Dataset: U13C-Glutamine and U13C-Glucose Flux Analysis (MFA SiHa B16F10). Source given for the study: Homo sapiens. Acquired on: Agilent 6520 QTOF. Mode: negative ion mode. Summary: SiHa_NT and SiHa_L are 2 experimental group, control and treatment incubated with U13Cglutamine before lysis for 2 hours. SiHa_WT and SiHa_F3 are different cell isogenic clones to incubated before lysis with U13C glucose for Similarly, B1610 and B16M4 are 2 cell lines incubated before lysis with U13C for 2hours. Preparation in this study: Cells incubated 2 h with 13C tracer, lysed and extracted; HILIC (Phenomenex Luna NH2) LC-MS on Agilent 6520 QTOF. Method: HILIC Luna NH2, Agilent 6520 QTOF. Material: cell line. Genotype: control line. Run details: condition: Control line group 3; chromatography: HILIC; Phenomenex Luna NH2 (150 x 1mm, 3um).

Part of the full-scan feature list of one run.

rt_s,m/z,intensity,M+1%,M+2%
616,287.643,1.5e3,-,-
616,192.069,1.3e3,-,-
617,832.609,2.0e3,-,-
617,356.105,1.7e3,-,-
617,152.995,1.2e3,-,-
618,134.047,2.9e3,-,-
618,217.081,2.3e3,-,-
618,221.054,2.0e3,-,-
618,194.048,1.1e3,-,-
619,830.622,1.3e3,-,-
619,305.080,1.1e3,-,-
620,249.037,3.0e3,-,-
620,818.591,2.2e3,57,-
620,325.034,1.5e3,-,-
620,140.012,1.4e3,-,-
620,225.061,1.4e3,-,-
620,347.089,1.1e3,-,-
621,265.148,2.0e3,-,-
621,130.086,1.7e3,-,-
621,288.066,1.4e3,-,-
621,392.290,1.1e3,-,-
622,157.122,1.7e3,-,-
622,304.062,1.7e3,-,-
622,288.124,1.3e3,-,-
623,192.068,1.5e3,-,-
623,275.106,1.3e3,-,-
623,210.930,1.1e3,-,-
623,146.155,1.1e3,-,-
624,391.105,1.3e3,-,-
624,389.121,1.2e3,-,-
624,211.073,1.1e3,-,-
626,120.037,1.2e3,-,-
627,173.055,1.7e3,-,-
627,272.011,1.2e3,-,-
628,289.067,1.3e3,-,-
630,180.066,1.4e3,-,-
630,254.957,1.2e3,-,-
631,345.089,2.0e3,-,-
631,98.025,1.4e3,-,-
631,203.066,1.3e3,-,-
632,143.106,1.2e3,-,-
633,195.043,3.0e3,-,-
633,280.134,1.7e3,-,-
633,272.112,1.6e3,-,-
633,296.073,1.2e3,-,-
633,389.113,1.1e3,-,-
634,116.070,2.6e3,-,-
634,320.011,1.4e3,-,-
635,272.116,1.6e3,-,-
635,72.046,1.2e3,-,-
636,136.936,3.0e3,-,-
636,168.028,1.8e3,-,-
638,705.990,1.9e3,-,-
638,325.029,1.8e3,-,-
638,138.019,1.1e3,-,-
639,174.060,1.1e3,-,-
641,177.040,1.9e3,-,-
641,254.906,1.5e3,-,-
643,156.952,2.2e3,-,-
643,249.037,1.9e3,-,-
643,98.952,1.2e3,-,-
644,122.968,1.5e3,-,-
644,155.947,1.3e3,-,-
644,134.973,1.2e3,-,-
645,216.023,2.7e3,-,-
645,314.922,1.1e3,-,-
646,198.963,3.1e3,-,-
646,336.904,1.6e3,-,-
647,286.902,1.3e3,-,-
648,294.903,2.0e3,-,-
648,138.943,1.2e3,-,-
649,152.938,1.7e3,-,-
649,228.931,1.5e3,-,-
649,352.860,1.5e3,-,-
649,246.898,1.2e3,-,-
649,230.922,1.1e3,-,-
650,222.933,1.4e3,-,-
650,292.894,1.2e3,-,-
651,177.985,1.3e3,-,-
652,164.977,1.2e3,-,-
653,257.046,2.4e3,-,-
653,236.063,1.9e3,-,-
653,310.930,1.1e3,-,-
654,362.971,1.8e3,-,-
654,215.030,1.2e3,-,-
654,292.889,1.1e3,-,-
655,321.130,1.7e3,-,-
655,196.071,1.1e3,-,-
656,216.019,3.5e3,-,-
656,358.889,1.8e3,-,-
656,258.047,1.8e3,-,-
656,336.960,1.5e3,-,-
656,340.047,1.1e3,-,-
657,336.907,1.5e3,-,-
657,120.035,1.2e3,-,-
659,273.628,3.8e3,49,-
659,138.032,1.1e3,-,-
660,236.066,1.7e3,-,-
660,200.054,1.3e3,-,-
660,178.981,1.2e3,-,-
